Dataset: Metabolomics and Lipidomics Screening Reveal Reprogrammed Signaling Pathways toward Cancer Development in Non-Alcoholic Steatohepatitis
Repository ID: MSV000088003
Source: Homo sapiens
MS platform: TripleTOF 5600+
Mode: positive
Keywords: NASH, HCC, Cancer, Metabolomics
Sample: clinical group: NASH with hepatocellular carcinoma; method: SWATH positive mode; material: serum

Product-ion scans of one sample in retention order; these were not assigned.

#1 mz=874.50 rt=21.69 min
575.505 688
599.506 641
603.532 999
604.539 406
853.528 546
855.572 453
857.541 533
863.558 434
869.549 451
874.492 423

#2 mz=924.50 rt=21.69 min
627.529 615
628.538 281
901.515 999
902.533 543
903.526 295
909.549 447
911.450 325
919.486 288
922.486 283
924.511 389

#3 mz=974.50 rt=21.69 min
489.350 639
491.373 552
501.291 653
503.307 693
505.330 893
507.348 635
529.320 999
531.344 698
535.392 604
955.612 600

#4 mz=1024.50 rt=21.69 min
567.286 807
577.381 657
597.333 789
1000.670 620
1001.649 571
1009.581 608
1010.671 576
1011.672 610
1019.630 558
1022.769 999

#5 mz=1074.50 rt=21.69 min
575.364 495
577.380 543
615.334 605
1055.658 503
1059.622 702
1063.660 567
1064.548 487
1064.647 476
1067.613 999
1068.650 614

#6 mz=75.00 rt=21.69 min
53.003 149
53.040 42
55.056 49
58.066 38
59.050 999
60.047 101
61.031 69
61.044 38
69.044 155
70.064 60

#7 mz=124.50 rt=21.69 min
55.054 240
58.066 436
59.049 999
65.038 277
72.081 269
73.065 270
77.039 251
108.078 318
118.087 869
121.029 248

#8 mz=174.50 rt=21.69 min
55.053 149
73.063 107
93.059 127
102.090 148
135.106 113
149.022 280
158.098 133
158.153 999
159.155 99
172.101 106

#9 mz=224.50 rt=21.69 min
81.068 309
91.053 234
93.069 374
119.084 256
149.022 769
159.065 222
163.146 247
205.156 999
207.171 225
220.181 367

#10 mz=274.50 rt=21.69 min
57.069 97
69.069 119
81.069 102
83.085 112
95.085 103
97.100 97
135.116 106
149.023 999
247.241 195
265.252 215

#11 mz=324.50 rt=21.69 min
147.083 179
239.238 219
279.233 328
282.276 459
283.288 145
304.299 202
311.252 227
312.364 999
313.273 556
313.367 151

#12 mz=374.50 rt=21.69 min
133.094 236
149.023 999
195.126 235
319.276 235
333.298 306
338.341 242
354.336 448
355.300 303
363.309 311
368.321 230

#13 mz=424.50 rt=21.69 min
385.310 556
387.326 902
389.344 622
401.340 673
403.355 994
405.342 999
411.330 471
413.342 554
415.343 680
421.340 862

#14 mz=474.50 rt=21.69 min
389.342 593
403.359 628
413.343 551
429.340 533
431.354 895
447.348 521
449.364 960
463.343 999
465.360 651
467.373 669

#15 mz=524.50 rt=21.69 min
281.250 683
501.395 805
503.410 899
505.330 999
507.356 912
509.383 522
513.359 674
517.390 519
519.405 725
521.421 630

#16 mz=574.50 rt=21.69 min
282.281 382
550.629 804
551.372 999
551.632 360
552.380 527
553.382 631
557.366 601
559.388 976
560.395 380
561.412 783

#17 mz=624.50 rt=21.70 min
355.071 812
601.391 764
603.408 860
605.430 845
607.456 788
610.185 729
615.456 859
617.418 819
619.404 789
621.414 999

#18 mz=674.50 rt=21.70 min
184.072 893
650.446 482
651.451 764
652.453 432
657.429 442
659.394 389
661.403 623
663.443 999
664.447 513
665.437 656

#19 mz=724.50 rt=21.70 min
184.072 999
185.075 103
680.441 89
701.418 91
701.558 812
702.559 424
703.439 87
703.571 413
704.574 161
705.493 123

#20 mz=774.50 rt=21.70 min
184.074 630
751.576 467
753.557 233
754.526 251
756.552 486
757.550 318
767.548 999
768.546 670
769.534 444
770.534 285

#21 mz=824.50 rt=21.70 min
184.074 452
803.556 611
804.603 443
806.562 589
811.503 624
813.557 426
814.559 658
815.552 755
818.511 999
819.516 619

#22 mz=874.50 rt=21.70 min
575.498 655
599.503 866
603.531 999
627.529 423
852.521 438
853.532 526
854.568 472
857.530 652
871.560 476
874.488 794

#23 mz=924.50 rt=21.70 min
479.307 372
627.535 794
628.521 270
901.515 999
902.516 353
903.536 418
907.505 282
909.534 543
910.570 561
913.456 361

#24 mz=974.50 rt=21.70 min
489.353 764
501.301 626
503.301 678
505.330 797
513.350 647
529.332 621
531.341 704
957.642 595
963.485 999
967.626 551

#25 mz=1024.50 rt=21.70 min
535.394 669
541.256 617
543.279 705
545.299 750
579.229 651
1002.680 739
1009.604 999
1018.685 720
1019.617 623
1022.752 684

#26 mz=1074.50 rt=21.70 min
1055.686 872
1059.660 786
1060.639 594
1061.683 559
1063.623 666
1065.606 999
1066.562 664
1067.665 896
1068.693 543
1069.656 756

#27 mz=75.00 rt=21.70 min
53.002 117
53.038 81
58.064 102
58.869 39
59.048 999
60.045 147
61.029 107
69.043 171
70.064 67
72.080 38

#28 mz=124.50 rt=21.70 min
55.053 259
58.064 299
59.048 999
65.037 514
67.050 413
73.065 260
77.037 257
93.056 236
118.086 727
121.028 328

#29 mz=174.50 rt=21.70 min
55.053 148
73.063 96
102.090 174
135.041 119
149.021 270
158.099 119
158.153 999
159.155 164
162.119 89
170.095 196

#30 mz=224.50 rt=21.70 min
81.070 257
93.070 316
133.100 254
141.000 222
149.022 867
163.146 352
205.158 999
206.160 244
219.177 246
220.179 341

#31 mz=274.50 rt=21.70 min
69.071 80
83.086 76
95.087 73
135.117 67
149.024 999
150.028 99
205.086 67
247.243 129
265.255 162
270.280 77

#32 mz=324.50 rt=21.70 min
239.236 320
279.229 131
281.248 132
282.277 385
304.298 156
311.260 150
312.363 663
313.273 999
313.366 134
314.275 262

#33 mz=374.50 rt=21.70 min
133.090 307
149.022 999
195.122 313
333.308 250
337.310 363
353.265 690
354.333 449
357.288 273
361.301 504
363.318 411

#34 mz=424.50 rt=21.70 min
385.310 563
387.325 907
389.337 576
401.339 688
403.352 886
405.356 999
411.324 598
413.339 670
415.337 564
421.332 747

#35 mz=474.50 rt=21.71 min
389.344 437
403.356 537
413.342 444
429.339 447
431.353 779
449.362 819
463.342 999
464.347 423
465.360 542
467.372 608

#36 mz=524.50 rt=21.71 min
281.249 864
501.393 784
503.407 815
505.331 999
507.352 859
509.382 657
513.355 678
517.388 470
519.403 747
521.419 713

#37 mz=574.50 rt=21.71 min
282.281 393
550.629 834
551.372 999
551.630 366
552.381 503
553.383 501
557.367 481
559.389 802
560.394 301
561.412 691

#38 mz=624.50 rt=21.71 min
355.070 811
601.385 699
603.419 852
605.431 780
609.461 646
610.184 794
615.457 999
617.426 866
619.403 773
621.412 846

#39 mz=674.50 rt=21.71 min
184.072 863
650.438 487
651.451 836
652.454 415
653.426 406
659.386 622
661.411 621
663.436 999
664.441 483
671.408 420

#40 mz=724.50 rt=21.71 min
184.073 999
185.077 115
680.442 130
701.400 102
701.557 774
702.562 382
703.567 387
704.567 205
709.448 110
715.492 96

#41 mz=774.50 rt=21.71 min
184.073 506
751.569 327
752.543 253
754.550 269
755.532 249
756.557 393
757.554 339
767.544 999
768.553 397
769.542 244

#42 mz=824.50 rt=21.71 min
802.527 679
805.588 539
806.546 621
807.550 452
811.511 595
814.562 853
815.542 493
818.507 999
819.513 757
820.526 478

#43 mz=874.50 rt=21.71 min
575.498 926
599.496 559
601.508 497
603.532 999
853.523 567
855.560 506
857.522 793
858.523 643
869.549 522
874.496 775

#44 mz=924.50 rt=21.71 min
463.339 334
479.306 298
627.530 746
901.515 999
902.506 506
903.523 290
909.535 554
910.567 332
911.456 337
921.467 310

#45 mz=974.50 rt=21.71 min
501.301 473
505.326 576
507.341 487
513.341 554
517.272 491
529.328 571
530.319 488
963.465 999
964.470 508
971.492 460

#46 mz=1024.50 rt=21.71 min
559.396 452
563.250 620
568.295 569
573.340 449
1001.653 961
1007.623 469
1009.616 440
1017.669 539
1019.638 999
1022.737 683

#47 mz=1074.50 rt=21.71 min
551.366 841
573.349 649
575.373 651
577.383 581
615.347 590
1051.597 661
1055.659 630
1067.636 793
1069.560 999
1070.708 585

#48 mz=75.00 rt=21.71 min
53.003 140
53.039 64
59.050 999
60.046 190
61.034 126
65.042 37
69.045 179
72.086 32
73.064 32

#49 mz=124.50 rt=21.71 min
55.054 418
58.065 544
59.049 999
65.038 636
72.079 264
73.064 404
77.037 246
118.084 900
121.028 517
122.095 330

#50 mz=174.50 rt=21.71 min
55.053 127
73.063 124
102.091 133
121.099 100
149.022 290
156.080 97
158.153 999
159.157 156
163.074 97
170.092 97

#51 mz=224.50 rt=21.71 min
93.070 234
121.101 211
145.100 207
149.023 777
163.149 214
205.158 999
207.176 235
217.109 246
219.176 271
220.181 288

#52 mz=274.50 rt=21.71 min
57.070 71
69.070 59
121.102 80
135.118 88
149.024 999
150.028 76
205.086 76
247.242 173
265.252 182
270.281 62

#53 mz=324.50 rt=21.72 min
239.237 253
279.232 124
282.277 277
304.301 108
305.284 99
311.257 141
312.360 535
313.274 999
313.370 110
314.277 227

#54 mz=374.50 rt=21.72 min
149.023 991
195.121 258
353.263 999
354.269 403
354.336 301
355.073 339
355.273 322
361.308 603
363.302 339
369.238 375

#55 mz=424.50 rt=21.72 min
385.311 543
387.324 785
389.340 489
401.330 541
403.342 999
405.338 807
413.340 530
415.325 711
419.334 524
421.338 642

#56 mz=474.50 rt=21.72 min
389.342 488
395.348 548
403.353 611
405.367 508
413.341 533
431.349 876
449.360 887
463.339 999
465.356 540
467.369 661

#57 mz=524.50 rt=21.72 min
281.246 999
317.268 439
501.391 572
503.404 574
505.327 688
507.352 618
509.376 683
513.354 564
519.401 501
521.418 462

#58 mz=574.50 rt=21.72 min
282.278 386
550.627 720
551.369 999
552.375 534
553.382 516
557.364 539
559.387 774
560.390 368
561.410 707
563.265 321

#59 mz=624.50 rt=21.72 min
279.231 699
355.067 771
601.387 679
603.410 746
605.427 999
609.454 815
610.180 861
615.457 888
619.413 769
621.414 952

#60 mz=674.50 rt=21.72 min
184.074 648
650.439 467
651.460 943
652.463 344
653.448 391
661.406 494
663.436 999
664.443 562
665.440 530
669.402 410

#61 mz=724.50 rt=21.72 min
184.073 999
185.076 120
680.441 127
701.392 115
701.556 783
702.561 442
703.571 357
704.566 235
707.505 102
717.511 121

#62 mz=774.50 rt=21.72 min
184.073 770
751.572 421
752.567 278
756.547 563
757.551 465
760.589 290
767.548 999
768.550 644
769.541 517
772.555 282

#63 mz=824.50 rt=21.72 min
801.544 506
804.596 954
806.562 665
807.571 419
811.526 489
814.552 785
815.558 507
818.510 999
819.518 464
820.525 506

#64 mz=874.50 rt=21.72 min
575.503 669
599.505 792
603.537 914
853.555 665
857.521 999
859.541 570
860.546 527
863.556 604
870.559 566
874.493 613

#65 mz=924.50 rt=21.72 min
463.342 531
479.312 403
627.531 999
628.539 404
901.522 684
902.529 442
909.534 546
910.549 346
911.456 456
924.503 431

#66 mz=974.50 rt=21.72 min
487.348 444
489.355 489
491.372 527
505.328 685
509.380 656
513.357 999
529.329 709
530.446 519
531.357 439
961.468 687

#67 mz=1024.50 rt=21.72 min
551.342 738
557.367 991
1001.572 745
1004.640 763
1007.584 747
1013.688 677
1015.653 999
1019.575 734
1021.579 661
1022.771 878

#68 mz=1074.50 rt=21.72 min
589.328 701
613.312 792
1051.620 876
1062.651 795
1063.603 999
1065.638 757
1066.684 880
1067.581 696
1067.677 879
1070.623 691

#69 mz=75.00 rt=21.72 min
51.024 42
53.001 165
53.038 126
58.062 53
59.049 999
60.049 127
61.027 54
61.040 42
69.044 181
70.063 103

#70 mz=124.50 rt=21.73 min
55.055 521
58.066 782
59.050 999
65.039 578
72.082 352
73.065 505
77.041 342
118.085 991
121.030 412
122.096 342

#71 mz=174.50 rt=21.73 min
55.055 140
57.070 97
91.055 118
102.092 169
135.046 93
149.024 291
158.155 999
159.161 99
163.149 100
170.096 92

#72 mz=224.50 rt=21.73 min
67.054 197
93.070 264
95.086 224
149.023 999
159.066 233
175.145 225
205.157 814
207.171 300
217.104 351
220.184 460

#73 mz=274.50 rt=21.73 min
57.069 111
69.069 152
81.069 131
83.084 141
95.085 125
135.116 132
149.023 999
150.025 106
247.239 205
265.251 239

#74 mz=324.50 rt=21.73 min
57.069 73
95.085 81
239.234 307
240.237 87
279.231 69
282.275 176
312.360 360
313.272 999
313.364 70
314.276 343

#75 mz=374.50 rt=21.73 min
149.022 630
338.339 210
353.262 999
354.270 233
354.333 218
355.274 182
357.156 185
361.301 226
363.304 268
369.239 191

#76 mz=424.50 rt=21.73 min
385.313 571
387.326 822
401.337 675
403.349 906
405.340 999
411.323 544
413.337 489
415.339 521
419.323 498
421.332 746

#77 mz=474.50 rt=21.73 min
281.246 516
395.349 518
403.356 570
413.339 499
429.334 454
431.351 785
447.345 485
449.360 785
463.338 999
467.372 560

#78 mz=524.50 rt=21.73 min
281.245 997
339.249 494
501.388 656
503.404 627
505.327 857
507.351 661
509.376 999
513.350 588
519.398 539
521.416 600

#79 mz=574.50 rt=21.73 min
550.626 627
551.368 999
552.373 510
553.377 500
557.362 489
559.385 752
560.391 292
561.408 694
562.413 248
563.270 265

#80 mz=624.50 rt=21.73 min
355.069 569
601.388 700
603.401 866
605.427 999
607.449 733
609.452 553
610.183 571
615.458 995
619.399 878
621.413 882

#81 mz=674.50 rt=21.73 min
184.075 718
650.451 425
651.460 999
652.465 490
659.412 494
661.418 534
663.445 960
664.449 624
665.441 532
669.394 449

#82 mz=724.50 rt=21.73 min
184.073 999
185.075 99
701.413 146
701.559 728
702.563 415
703.573 334
704.574 169
707.501 156
713.468 78
715.472 103

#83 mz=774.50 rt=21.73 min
184.073 634
751.565 404
752.561 277
755.521 263
756.550 382
757.524 324
760.571 371
767.549 999
768.543 670
769.546 293

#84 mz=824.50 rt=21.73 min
184.071 363
804.597 488
805.574 533
806.564 523
811.501 363
813.540 422
814.551 588
815.568 512
818.509 999
819.521 519

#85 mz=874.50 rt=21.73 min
575.507 793
599.507 814
603.537 999
852.541 486
853.539 677
855.545 691
857.531 707
859.539 473
869.549 536
874.501 532

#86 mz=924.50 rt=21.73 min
463.340 585
479.315 397
627.535 820
901.520 999
902.514 764
903.526 425
909.535 486
910.549 401
911.441 487
913.592 542

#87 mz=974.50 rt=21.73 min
479.315 565
505.328 842
509.378 754
513.357 999
525.354 582
527.310 490
529.331 635
531.335 627
954.651 578
963.501 705

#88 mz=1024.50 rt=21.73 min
509.374 722
535.399 787
537.413 523
547.328 463
551.360 999
557.355 514
563.281 461
573.349 474
575.357 458
1009.573 425

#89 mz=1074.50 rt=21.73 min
597.343 420
614.324 424
1056.655 582
1059.558 422
1063.657 999
1064.627 787
1066.718 523
1067.646 676
1071.675 375
1071.715 400

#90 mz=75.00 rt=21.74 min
51.022 78
53.001 208
53.036 63
59.049 999
60.048 123
60.080 51
61.029 186
69.044 172
70.065 55
72.079 45

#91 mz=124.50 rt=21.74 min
55.055 508
58.066 674
59.050 999
65.040 579
73.066 286
79.055 316
108.079 426
118.087 735
121.030 416
122.098 368

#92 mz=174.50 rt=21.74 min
55.055 162
73.066 92
102.092 158
135.110 112
149.024 326
157.091 118
158.098 88
158.155 999
159.157 156
172.106 97

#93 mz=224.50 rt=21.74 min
91.054 264
93.068 243
95.084 294
121.099 250
149.022 874
159.065 278
163.146 354
205.158 999
207.172 377
220.180 343

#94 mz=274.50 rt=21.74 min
57.069 95
69.069 104
81.068 95
83.085 87
95.085 92
135.115 101
149.022 999
150.025 96
247.241 160
265.251 193

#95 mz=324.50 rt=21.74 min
57.070 100
71.085 69
95.085 83
239.237 390
240.237 87
257.248 95
282.275 106
312.365 158
313.273 999
314.278 335

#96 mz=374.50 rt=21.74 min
149.023 308
353.265 999
354.265 312
354.335 165
355.069 141
357.164 113
361.306 197
362.307 93
363.312 135
369.239 280

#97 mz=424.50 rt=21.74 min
385.310 522
387.324 772
389.338 552
401.335 549
403.353 999
405.351 849
411.331 494
413.340 415
415.324 596
421.333 692

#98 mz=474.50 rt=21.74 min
281.247 530
395.351 519
403.355 517
413.342 578
419.351 433
431.350 835
447.348 445
449.361 662
463.340 999
467.372 560

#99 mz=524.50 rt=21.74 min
281.246 999
317.266 431
501.389 518
503.402 453
505.326 700
507.350 591
509.379 957
513.352 478
519.400 514
521.416 448

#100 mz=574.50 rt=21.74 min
550.625 599
551.369 999
551.628 237
552.377 531
553.380 405
557.365 537
559.387 725
560.392 284
561.411 733
562.417 255

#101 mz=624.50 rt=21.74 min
279.234 566
601.394 755
603.413 752
603.535 557
605.441 798
607.450 605
609.463 694
610.182 569
615.460 999
621.416 892

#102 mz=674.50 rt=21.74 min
184.075 604
650.446 392
651.462 999
652.464 439
653.443 454
659.417 298
661.413 417
663.446 751
664.444 383
665.440 459

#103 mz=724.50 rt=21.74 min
184.072 999
185.075 97
680.435 74
701.557 748
702.564 405
703.572 400
704.570 213
705.490 116
707.505 211
708.501 118

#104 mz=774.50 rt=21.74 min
184.073 594
751.565 343
755.532 257
756.548 354
757.542 344
760.580 222
767.541 999
768.544 546
769.538 429
772.548 228

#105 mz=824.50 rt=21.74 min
804.607 403
805.550 645
806.550 847
811.506 414
813.530 401
814.566 723
815.541 701
817.549 488
818.500 999
819.507 866

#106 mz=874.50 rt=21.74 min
575.503 892
576.502 481
599.500 813
603.533 999
604.541 460
853.542 560
855.537 461
857.526 602
863.567 467
874.497 443

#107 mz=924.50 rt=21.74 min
627.536 853
901.514 999
902.520 870
903.531 346
909.540 528
911.437 479
913.587 365
914.632 406
915.647 459
924.498 350

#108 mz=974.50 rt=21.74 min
529.322 458
951.523 477
954.644 579
957.633 579
959.642 541
961.454 404
962.460 543
963.478 999
964.490 733
965.497 467

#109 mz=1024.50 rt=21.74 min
547.336 687
557.360 708
563.301 785
575.369 911
1009.626 796
1013.566 778
1019.645 742
1020.581 683
1021.544 892
1022.746 999

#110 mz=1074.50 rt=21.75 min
535.404 495
571.330 376
577.389 463
611.318 448
1053.658 602
1061.701 417
1063.648 999
1067.636 667
1068.643 655
1069.641 382

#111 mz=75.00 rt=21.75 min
51.025 48
53.003 155
53.040 146
55.054 65
59.050 999
60.047 116
61.028 165
69.044 198
70.066 48
72.044 54

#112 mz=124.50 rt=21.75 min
55.055 504
58.066 663
59.050 999
65.039 668
73.065 543
77.038 367
91.055 360
118.088 718
121.029 394
122.098 401

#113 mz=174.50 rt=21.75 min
55.055 103
102.090 150
105.070 95
107.084 94
135.108 174
149.027 267
158.094 194
158.155 999
159.159 126
170.097 135

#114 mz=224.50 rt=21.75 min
79.053 326
81.069 266
93.068 360
95.085 301
121.100 269
149.023 706
205.157 999
207.170 301
219.174 253
220.180 240

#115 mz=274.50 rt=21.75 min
57.069 89
69.069 93
81.069 97
83.085 80
95.085 92
135.115 82
149.022 999
150.025 125
247.241 125
265.252 185

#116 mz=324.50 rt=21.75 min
57.070 91
71.086 73
95.085 70
239.238 352
240.240 82
257.248 94
282.275 59
312.362 196
313.275 999
314.278 604

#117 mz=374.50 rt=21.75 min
149.024 476
338.341 187
353.266 999
354.265 329
354.337 162
355.283 125
357.162 114
363.309 152
369.239 289
371.322 142

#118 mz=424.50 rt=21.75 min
385.311 620
387.325 874
401.338 435
403.342 999
405.341 969
411.325 478
413.336 490
415.328 516
419.332 454
421.335 631
